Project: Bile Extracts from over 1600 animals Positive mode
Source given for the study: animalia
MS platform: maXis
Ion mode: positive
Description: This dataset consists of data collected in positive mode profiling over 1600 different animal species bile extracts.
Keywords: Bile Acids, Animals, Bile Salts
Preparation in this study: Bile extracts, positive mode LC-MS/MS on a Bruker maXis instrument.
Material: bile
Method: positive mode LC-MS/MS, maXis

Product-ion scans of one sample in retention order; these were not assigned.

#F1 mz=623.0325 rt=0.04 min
[269.936, 45]
[289.944, 84]
[290.927, 52]
[331.956, 120]
[333.948, 44]
[351.960, 86]
[352.946, 44]
[373.967, 45]
[393.970, 237]
[395.966, 54]
[413.977, 139]
[415.974, 154]
[455.988, 225]
[457.979, 72]
[475.992, 234]
[477.989, 423]
[478.990, 48]
[540.005, 1000]
[541.012, 120]
[558.016, 341]
[559.014, 56]
[623.032, 928]

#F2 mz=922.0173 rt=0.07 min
[301.136, 103]
[302.143, 37]
[922.015, 1000]

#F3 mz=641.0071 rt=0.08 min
[378.306, 101]
[455.980, 110]
[528.518, 148]
[538.014, 115]
[539.994, 207]
[562.576, 129]
[601.923, 117]
[602.021, 1000]
[603.005, 224]

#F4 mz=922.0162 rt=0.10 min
[301.133, 87]
[301.206, 36]
[352.926, 38]
[640.088, 32]
[922.019, 1000]

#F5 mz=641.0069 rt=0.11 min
[125.990, 140]
[311.231, 147]
[316.199, 136]
[410.982, 132]
[542.006, 132]
[602.013, 1000]
[602.997, 187]
[603.041, 163]
[622.053, 172]

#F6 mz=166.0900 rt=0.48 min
[95.064, 55]
[103.061, 770]
[104.063, 83]
[105.076, 44]
[107.059, 28]
[120.086, 1000]
[121.064, 26]
[121.091, 149]
[122.079, 21]

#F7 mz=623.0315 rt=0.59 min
[245.937, 40]
[269.938, 55]
[287.948, 42]
[289.944, 70]
[291.939, 43]
[331.955, 119]
[351.960, 110]
[353.959, 48]
[373.962, 45]
[393.971, 227]
[395.967, 46]
[413.977, 136]
[415.971, 147]
[455.989, 181]
[457.988, 80]
[475.993, 234]
[477.990, 404]
[478.989, 38]
[540.006, 1000]
[541.010, 136]
[558.015, 304]
[623.032, 893]

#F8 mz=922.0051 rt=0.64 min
[191.082, 328]
[210.049, 463]
[216.914, 357]
[301.137, 1000]
[302.143, 357]
[304.024, 652]
[349.038, 372]
[519.071, 372]

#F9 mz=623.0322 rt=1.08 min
[125.997, 46]
[269.939, 54]
[287.948, 53]
[289.945, 91]
[290.932, 48]
[291.941, 51]
[331.955, 121]
[333.949, 59]
[351.959, 114]
[353.954, 56]
[393.970, 240]
[413.977, 161]
[415.975, 134]
[455.987, 191]
[457.982, 52]
[475.994, 252]
[477.987, 404]
[478.984, 46]
[540.007, 1000]
[541.010, 107]
[558.018, 361]
[623.031, 842]

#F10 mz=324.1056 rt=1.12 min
[123.042, 86]
[143.051, 49]
[143.077, 67]
[144.084, 1000]
[145.085, 77]
[152.057, 161]
[153.072, 156]
[155.079, 86]
[156.091, 128]
[163.017, 115]
[170.059, 104]
[171.091, 92]
[181.039, 75]
[182.056, 64]
[204.089, 69]
[207.040, 49]
[215.023, 147]
[225.085, 48]
[227.092, 74]
[228.094, 125]
[233.040, 453]
[251.048, 307]

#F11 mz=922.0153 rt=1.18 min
[117.052, 45]
[175.126, 48]
[179.097, 58]
[301.142, 113]
[366.045, 84]
[368.079, 72]
[400.906, 48]
[424.031, 46]
[484.121, 46]
[494.108, 56]
[526.649, 44]
[643.985, 46]
[678.945, 44]
[737.105, 45]
[922.011, 1000]

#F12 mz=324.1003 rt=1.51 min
[109.002, 42]
[126.017, 47]
[136.004, 39]
[144.084, 1000]
[145.085, 131]
[152.063, 78]
[153.071, 118]
[154.065, 60]
[156.084, 77]
[163.025, 61]
[165.053, 29]
[170.063, 78]
[171.096, 83]
[173.118, 35]
[181.002, 27]
[181.028, 102]
[182.066, 158]
[227.077, 30]
[228.090, 41]
[229.108, 39]
[233.033, 118]
[251.047, 111]

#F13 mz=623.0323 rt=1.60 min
[269.937, 52]
[287.948, 53]
[289.943, 80]
[290.929, 54]
[291.939, 48]
[331.956, 161]
[351.960, 107]
[353.956, 65]
[393.970, 225]
[395.970, 50]
[413.979, 153]
[415.972, 159]
[455.986, 205]
[457.981, 73]
[475.994, 255]
[477.990, 405]
[478.987, 54]
[540.007, 1000]
[541.012, 145]
[558.018, 369]
[559.018, 50]
[623.033, 884]

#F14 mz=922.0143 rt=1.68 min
[301.076, 49]
[301.132, 201]
[302.086, 52]
[461.037, 45]
[540.886, 44]
[789.963, 58]
[790.015, 58]
[922.018, 1000]

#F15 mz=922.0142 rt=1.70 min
[245.074, 467]
[299.080, 288]
[301.142, 1000]
[366.057, 733]
[446.940, 338]
[621.978, 329]
[688.031, 279]
[789.995, 350]

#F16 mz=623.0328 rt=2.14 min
[125.997, 63]
[269.939, 54]
[287.948, 49]
[289.943, 82]
[290.928, 58]
[329.957, 53]
[331.953, 118]
[351.959, 96]
[353.954, 46]
[373.966, 46]
[393.972, 279]
[413.977, 150]
[415.973, 153]
[455.987, 226]
[457.985, 63]
[475.992, 228]
[477.988, 375]
[478.982, 53]
[540.006, 1000]
[541.009, 133]
[558.018, 343]
[623.033, 898]

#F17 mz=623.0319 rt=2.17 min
[269.938, 47]
[287.948, 51]
[289.944, 71]
[329.959, 47]
[331.954, 134]
[333.950, 44]
[351.959, 81]
[353.959, 51]
[393.970, 205]
[395.968, 51]
[413.977, 135]
[415.971, 122]
[455.989, 205]
[457.987, 54]
[475.992, 231]
[477.988, 380]
[478.990, 46]
[540.005, 1000]
[541.011, 113]
[558.016, 288]
[559.021, 46]
[623.033, 886]

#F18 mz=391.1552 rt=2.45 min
[138.095, 35]
[149.026, 122]
[157.136, 47]
[158.138, 31]
[185.144, 44]
[191.070, 41]
[205.112, 31]
[215.128, 1000]
[216.133, 180]
[217.135, 40]
[224.133, 35]
[249.179, 33]
[250.111, 34]
[263.068, 35]
[270.918, 33]
[391.152, 73]

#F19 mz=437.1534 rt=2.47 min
[120.084, 220]
[121.090, 60]
[127.077, 34]
[129.104, 33]
[141.022, 275]
[142.029, 39]
[153.060, 31]
[187.123, 70]
[204.048, 35]
[215.117, 58]
[216.118, 32]
[221.104, 45]
[233.129, 57]
[239.033, 33]
[241.102, 45]
[244.100, 39]
[261.123, 1000]
[262.131, 174]
[263.118, 38]
[279.139, 34]

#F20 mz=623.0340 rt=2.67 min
[269.939, 42]
[289.946, 57]
[290.927, 41]
[291.938, 44]
[329.957, 41]
[331.953, 92]
[351.962, 79]
[353.957, 47]
[393.970, 194]
[395.970, 41]
[413.977, 141]
[415.969, 135]
[455.989, 187]
[457.983, 78]
[475.992, 239]
[477.989, 370]
[478.982, 44]
[540.007, 985]
[541.001, 118]
[558.017, 356]
[559.022, 47]
[623.031, 1000]

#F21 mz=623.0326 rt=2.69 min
[269.938, 54]
[287.947, 50]
[289.941, 64]
[291.941, 50]
[311.952, 43]
[329.955, 47]
[331.954, 140]
[351.961, 101]
[353.956, 55]
[373.962, 54]
[393.973, 225]
[395.963, 52]
[413.976, 173]
[415.973, 133]
[455.987, 200]
[457.983, 72]
[475.993, 278]
[477.991, 418]
[540.006, 1000]
[541.012, 148]
[558.016, 353]
[623.032, 936]

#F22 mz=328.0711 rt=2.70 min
[95.057, 62]
[126.027, 104]
[148.005, 89]
[152.063, 439]
[153.075, 664]
[154.078, 152]
[168.061, 119]
[169.068, 71]
[171.083, 62]
[175.020, 128]
[182.052, 267]
[185.037, 65]
[205.058, 58]
[208.030, 203]
[209.031, 73]
[215.024, 157]
[228.094, 219]
[229.098, 163]
[233.038, 1000]
[234.033, 115]
[251.047, 785]
[291.066, 70]

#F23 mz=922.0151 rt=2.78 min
[206.127, 51]
[267.104, 46]
[299.149, 51]
[299.194, 70]
[301.080, 53]
[301.140, 108]
[326.072, 46]
[352.068, 65]
[359.069, 114]
[433.949, 56]
[796.408, 46]
[922.019, 1000]

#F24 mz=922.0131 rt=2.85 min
[301.137, 80]
[305.992, 46]
[362.150, 49]
[367.108, 56]
[375.157, 48]
[377.098, 60]
[378.088, 52]
[417.146, 49]
[424.101, 53]
[438.141, 69]
[497.965, 47]
[610.266, 50]
[711.957, 49]
[922.017, 1000]

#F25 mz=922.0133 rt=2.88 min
[184.078, 47]
[206.094, 50]
[301.077, 74]
[351.089, 63]
[359.058, 55]
[383.023, 48]
[400.159, 59]
[442.148, 66]
[483.151, 52]
[564.061, 68]
[759.304, 48]
[922.020, 1000]

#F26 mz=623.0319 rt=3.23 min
[269.937, 57]
[287.951, 59]
[289.945, 86]
[290.931, 53]
[309.953, 53]
[331.954, 128]
[351.959, 73]
[353.953, 60]
[373.965, 50]
[393.970, 242]
[395.963, 50]
[413.978, 181]
[415.972, 138]
[455.988, 218]
[457.983, 78]
[475.994, 237]
[477.990, 402]
[478.983, 52]
[540.005, 1000]
[541.006, 120]
[558.017, 362]
[623.032, 872]

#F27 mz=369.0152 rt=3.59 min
[100.976, 506]
[214.920, 442]
[247.937, 378]
[249.008, 394]
[250.934, 1000]
[268.949, 496]
[277.978, 419]
[299.982, 448]
[301.060, 373]
[309.001, 481]
[317.986, 373]
[319.004, 407]
[328.992, 361]
[339.231, 448]
[357.226, 442]
[367.182, 466]

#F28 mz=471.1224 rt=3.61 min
[129.100, 41]
[189.036, 51]
[199.029, 44]
[214.918, 72]
[216.938, 59]
[219.066, 68]
[222.945, 47]
[224.920, 41]
[233.117, 43]
[234.966, 69]
[250.938, 152]
[258.922, 38]
[271.055, 46]
[273.057, 41]
[295.089, 1000]
[296.091, 215]
[297.108, 62]
[331.043, 40]
[343.036, 53]
[344.871, 54]
[367.092, 43]
[369.175, 38]

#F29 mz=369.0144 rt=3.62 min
[232.924, 391]
[250.936, 1000]
[297.995, 488]
[307.992, 595]
[308.991, 371]
[319.000, 532]
[320.973, 371]
[321.015, 505]
[328.000, 464]
[339.215, 517]
[340.234, 354]
[362.080, 352]
[367.171, 473]

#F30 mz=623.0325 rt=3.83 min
[269.941, 50]
[287.947, 44]
[289.945, 70]
[291.939, 38]
[329.959, 49]
[331.954, 134]
[351.961, 81]
[353.957, 46]
[393.972, 249]
[395.967, 53]
[413.978, 154]
[415.973, 131]
[455.989, 223]
[457.984, 54]
[475.994, 226]
[477.988, 396]
[478.993, 44]
[540.006, 1000]
[541.007, 108]
[558.016, 329]
[559.017, 43]
[623.032, 973]
